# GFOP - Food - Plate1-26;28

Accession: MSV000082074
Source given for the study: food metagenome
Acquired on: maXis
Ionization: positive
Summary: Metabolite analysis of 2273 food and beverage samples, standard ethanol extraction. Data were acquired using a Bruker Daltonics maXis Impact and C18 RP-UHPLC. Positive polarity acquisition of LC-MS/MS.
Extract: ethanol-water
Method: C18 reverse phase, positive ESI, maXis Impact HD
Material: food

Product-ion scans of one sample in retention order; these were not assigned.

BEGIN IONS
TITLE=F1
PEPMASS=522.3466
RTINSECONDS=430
86.0956 4
104.1055 22
124.9969 6
184.0697 100
185.0733 8
258.1050 4
339.2828 5
504.3382 4
522.3459 18
END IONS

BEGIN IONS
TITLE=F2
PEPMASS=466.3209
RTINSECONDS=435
83.0842 3
95.0864 3
97.0995 5
98.9829 13
111.1139 5
142.0230 7
155.0073 13
173.0175 12
292.2932 100
293.2963 26
294.2990 4
310.3036 30
311.3068 8
327.2823 10
328.2849 5
390.2664 9
423.2717 3
446.2955 10
464.3065 14
END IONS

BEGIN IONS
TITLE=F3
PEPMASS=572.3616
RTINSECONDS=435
104.1055 23
124.9983 5
184.0699 100
185.0724 5
258.1052 3
554.3508 5
572.3615 30
END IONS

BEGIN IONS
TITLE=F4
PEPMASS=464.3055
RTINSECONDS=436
95.0848 4
98.9838 4
155.0066 8
292.2947 100
293.2976 25
310.3046 24
311.3083 8
390.2692 9
446.2950 6
464.3061 14
END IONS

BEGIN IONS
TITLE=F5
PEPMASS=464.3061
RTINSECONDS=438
155.0071 11
292.2946 100
293.2972 23
310.3036 24
311.3068 7
390.2705 7
446.2951 7
464.3072 18
END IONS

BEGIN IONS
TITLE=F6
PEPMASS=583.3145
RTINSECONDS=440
95.0831 4
98.9825 9
109.0991 3
155.0077 100
267.2628 12
268.2687 3
317.0551 6
341.2978 33
342.3002 7
421.2657 6
429.3109 4
END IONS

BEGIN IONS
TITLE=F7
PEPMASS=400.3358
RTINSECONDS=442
85.0278 79
144.0961 18
239.2343 7
257.2455 5
283.2567 28
341.2642 27
400.3369 100
END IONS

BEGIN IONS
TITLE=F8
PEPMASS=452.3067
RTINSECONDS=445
155.0045 5
280.2953 100
281.3001 23
298.3058 26
299.3061 5
378.2741 13
434.2973 5
452.3060 9
END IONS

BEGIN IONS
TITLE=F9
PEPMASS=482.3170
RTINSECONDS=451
155.0073 3
173.0155 3
310.3037 12
311.3096 3
341.2995 100
342.3040 29
END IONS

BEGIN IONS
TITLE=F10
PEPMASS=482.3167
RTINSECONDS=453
155.0077 4
310.3047 17
311.3087 4
341.2996 100
342.3030 26
343.3049 3
END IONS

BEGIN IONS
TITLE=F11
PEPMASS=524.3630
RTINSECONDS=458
86.0954 4
104.1058 23
124.9979 6
184.0700 100
185.0724 8
341.2966 5
506.3520 4
524.3637 22
END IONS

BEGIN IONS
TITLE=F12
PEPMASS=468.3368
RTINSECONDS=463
155.0074 9
294.3106 100
295.3142 24
296.3170 3
312.3189 25
313.3259 4
392.2848 9
448.3112 5
466.3216 12
END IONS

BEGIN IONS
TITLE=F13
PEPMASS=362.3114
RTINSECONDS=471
124.0495 2
126.0636 5
138.0638 3
139.0722 12
140.0767 3
152.0780 3
203.0499 2
292.2966 6
334.3166 3
362.3116 100
END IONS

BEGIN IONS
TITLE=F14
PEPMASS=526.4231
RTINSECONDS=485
89.0445 8
89.0589 32
133.0837 100
177.1102 26
221.1316 9
239.1439 8
283.1705 7
327.1957 21
328.2033 6
337.2002 15
END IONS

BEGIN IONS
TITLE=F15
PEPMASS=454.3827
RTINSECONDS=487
85.0281 56
121.0990 3
144.1008 14
149.1293 3
162.1077 2
275.2677 5
293.2752 3
297.2063 3
311.2183 2
339.2518 4
395.3111 10
454.3826 100
END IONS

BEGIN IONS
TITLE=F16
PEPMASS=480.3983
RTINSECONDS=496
85.0278 28
109.0987 5
111.1163 3
144.0994 14
184.0711 3
480.3980 100
END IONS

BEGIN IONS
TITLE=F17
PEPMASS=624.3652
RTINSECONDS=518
477.9833 4
539.9987 10
558.0091 3
622.0209 100
624.3695 3
END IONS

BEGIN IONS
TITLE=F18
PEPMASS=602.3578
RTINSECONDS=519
309.2757 32
310.2786 9
599.3571 4
602.3582 100
END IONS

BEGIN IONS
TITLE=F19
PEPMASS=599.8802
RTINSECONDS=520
309.2740 100
365.0997 20
END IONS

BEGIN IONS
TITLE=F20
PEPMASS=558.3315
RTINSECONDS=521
99.0427 2
109.0997 2
309.2762 26
310.2800 8
331.1705 2
365.0997 2
555.3175 2
558.3314 100
END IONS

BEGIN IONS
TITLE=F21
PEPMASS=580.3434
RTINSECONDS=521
309.2766 27
310.2755 4
580.3419 100
END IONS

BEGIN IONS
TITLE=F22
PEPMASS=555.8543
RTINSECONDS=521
203.0473 6
309.2740 100
310.2768 20
END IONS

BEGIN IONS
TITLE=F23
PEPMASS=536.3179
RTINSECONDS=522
309.2748 26
310.2787 5
536.3184 100
END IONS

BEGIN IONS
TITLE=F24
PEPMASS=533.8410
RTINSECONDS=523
121.0993 11
265.2549 15
309.2753 100
310.2757 27
419.3052 11
END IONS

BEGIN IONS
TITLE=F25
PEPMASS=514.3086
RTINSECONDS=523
309.2743 27
310.2755 7
514.3057 100
END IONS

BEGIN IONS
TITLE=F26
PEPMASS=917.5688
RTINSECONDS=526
184.0683 1
309.2748 5
310.2766 3
365.0998 2
917.5710 100
END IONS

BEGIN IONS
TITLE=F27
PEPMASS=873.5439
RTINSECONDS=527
184.0705 49
185.0768 3
309.2767 3
310.2768 4
689.6390 2
690.6390 2
873.5452 100
END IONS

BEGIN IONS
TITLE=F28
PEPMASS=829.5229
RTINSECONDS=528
184.0705 14
185.0734 1
309.2729 3
310.2783 4
365.1064 1
829.5188 100
END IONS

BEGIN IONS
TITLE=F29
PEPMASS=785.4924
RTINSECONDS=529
184.0705 100
185.0715 3
785.4924 77
END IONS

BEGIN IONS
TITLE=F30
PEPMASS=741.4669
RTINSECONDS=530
184.0726 4
599.5040 2
603.5307 9
604.5180 3
741.4682 100
END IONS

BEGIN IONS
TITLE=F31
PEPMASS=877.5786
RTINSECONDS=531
184.0706 18
185.0711 3
309.2719 7
310.2817 5
311.2858 2
365.1102 2
689.6354 6
690.6402 6
873.5326 2
873.7009 3
874.5415 5
875.5150 2
875.5619 2
877.5770 100
END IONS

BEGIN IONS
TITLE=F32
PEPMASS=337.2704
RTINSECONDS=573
127.0378 100
128.0419 5
298.3082 47
299.3114 9
337.2697 14
END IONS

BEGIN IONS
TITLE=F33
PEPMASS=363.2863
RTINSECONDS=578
107.0865 4
127.0375 100
153.0554 11
203.0493 10
363.2878 6
END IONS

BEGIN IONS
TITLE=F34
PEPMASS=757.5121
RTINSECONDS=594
184.0713 100
185.0747 4
339.2862 22
340.2859 4
420.3228 5
577.5117 8
617.5837 5
757.5071 41
END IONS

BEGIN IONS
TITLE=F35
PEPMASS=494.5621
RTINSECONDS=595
184.0707 5
270.3073 2
382.3584 2
492.5497 2
494.5626 100
END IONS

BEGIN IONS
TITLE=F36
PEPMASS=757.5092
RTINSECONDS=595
184.0721 100
185.0763 6
337.2699 3
339.2890 19
340.2920 6
420.3246 3
577.5189 4
617.5168 4
617.5822 6
757.5119 29
END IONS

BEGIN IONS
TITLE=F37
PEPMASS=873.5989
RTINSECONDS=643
115.0771 3
184.0273 3
184.0716 46
389.2483 4
575.4981 13
679.4564 3
795.5387 4
871.6647 3
873.5970 100
END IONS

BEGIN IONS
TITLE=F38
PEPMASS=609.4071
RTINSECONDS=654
310.3079 5
313.2658 8
563.3722 4
607.4493 7
609.4059 100
END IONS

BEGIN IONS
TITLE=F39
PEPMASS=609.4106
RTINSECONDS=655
447.2875 8
607.3970 9
609.4096 100
END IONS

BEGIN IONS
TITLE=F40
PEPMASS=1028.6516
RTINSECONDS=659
89.0599 4
133.0853 9
175.0967 3
177.1121 3
289.2480 3
307.2598 22
308.2618 7
309.2756 46
310.2806 11
941.1153 3
1026.1780 3
1028.6483 100
END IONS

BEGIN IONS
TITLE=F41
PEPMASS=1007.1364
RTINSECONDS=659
89.0608 7
133.0848 15
263.2377 4
307.2625 27
308.2706 5
309.2762 47
310.2806 15
1005.1347 5
1007.1398 100
END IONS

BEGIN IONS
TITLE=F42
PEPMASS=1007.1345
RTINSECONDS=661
87.0451 3
133.0856 4
177.1117 3
307.2610 22
308.2668 6
309.2764 25
310.2791 8
1004.6781 4
1007.1385 100
END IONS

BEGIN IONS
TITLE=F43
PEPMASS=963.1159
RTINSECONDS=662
89.0590 2
133.0867 2
263.2306 1
265.2504 1
307.2610 11
308.2630 2
309.2763 15
310.2825 5
311.2824 1
481.2550 1
789.5341 1
883.5895 1
959.6276 1
960.1271 2
960.6320 2
961.1317 1
963.1115 100
END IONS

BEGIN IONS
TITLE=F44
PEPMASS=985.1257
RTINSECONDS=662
89.0601 2
109.1004 1
133.0845 2
307.2627 12
308.2628 3
309.2770 17
310.2798 3
437.2365 1
897.0750 2
902.1066 1
906.0751 1
982.1417 1
982.6544 3
985.1234 100
END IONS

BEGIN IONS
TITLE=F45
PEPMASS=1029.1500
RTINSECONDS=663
133.0883 4
307.2595 13
308.2684 5
309.2756 13
310.2830 4
353.3040 4
940.5991 8
941.1020 26
941.5968 22
942.0984 8
942.6040 8
948.5850 4
962.6131 4
963.1163 4
1026.6782 4
1029.1501 100
END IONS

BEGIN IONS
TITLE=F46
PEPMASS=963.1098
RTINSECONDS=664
307.2607 13
308.2604 3
309.2764 25
310.2846 7
875.0516 3
875.5463 3
961.1646 3
963.1133 100
END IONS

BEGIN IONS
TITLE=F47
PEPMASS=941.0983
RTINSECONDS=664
307.2637 8
308.2678 4
309.2777 18
310.2776 5
941.0982 100
END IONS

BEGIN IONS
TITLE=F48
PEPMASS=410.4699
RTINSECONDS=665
156.1368 2
186.1834 4
242.2820 1
408.4178 5
410.4702 100
END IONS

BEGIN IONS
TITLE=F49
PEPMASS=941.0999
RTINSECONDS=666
307.2648 4
309.2769 13
310.2757 4
525.2841 4
918.5945 3
938.6262 3
941.0997 100
END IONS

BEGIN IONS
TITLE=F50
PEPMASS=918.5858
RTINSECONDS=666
307.2635 12
309.2778 13
310.2819 5
918.5815 100
END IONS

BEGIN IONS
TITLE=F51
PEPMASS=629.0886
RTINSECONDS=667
117.0879 3
380.2454 5
438.2863 6
629.0916 100
END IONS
